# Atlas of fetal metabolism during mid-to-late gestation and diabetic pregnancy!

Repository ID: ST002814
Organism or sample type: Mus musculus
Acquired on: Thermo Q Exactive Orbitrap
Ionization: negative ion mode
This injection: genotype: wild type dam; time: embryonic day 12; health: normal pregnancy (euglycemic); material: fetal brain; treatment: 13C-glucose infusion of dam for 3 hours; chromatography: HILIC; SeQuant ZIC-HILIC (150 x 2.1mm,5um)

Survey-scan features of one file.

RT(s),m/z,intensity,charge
833,380.8302,1.2e4,-
833,146.9192,1.2e4,-
833,388.8176,1.1e4,-
836,139.0052,2.1e4,-
836,300.8518,1.9e4,-
836,322.8463,1.8e4,-
836,280.8589,1.6e4,-
836,278.8700,1.1e4,-
840,298.8277,1.1e4,-
843,182.9547,7.7e4,-
843,182.9372,6.7e4,-
851,137.9387,3.0e4,-
851,208.9330,1.9e4,-
854,158.9236,1.5e5,-
854,484.8766,1.5e4,-
854,320.8603,1.2e4,-
854,218.8966,1.1e4,-
854,236.9199,1.0e4,-
854,438.8145,9.8e3,-
858,340.8378,1.3e5,-
858,362.8200,4.7e4,-
858,178.9135,3.0e4,-
858,380.8178,1.7e4,-
858,384.8017,1.6e4,-
858,438.8014,1.2e4,-
858,551.9249,1.2e4,-
858,186.9026,1.1e4,-
865,184.9857,2.7e4,-
865,94.9818,1.2e4,-
868,183.0270,5.6e4,-
868,258.8900,1.3e4,-
868,152.9694,1.1e4,-
875,182.9867,7.1e4,-
875,94.9686,1.6e4,-
883,182.9889,7.8e4,-
883,176.9403,3.0e4,-
883,156.9378,1.1e4,-
886,183.0292,5.0e4,-
886,198.9071,1.8e4,-
886,141.0902,9.4e3,-
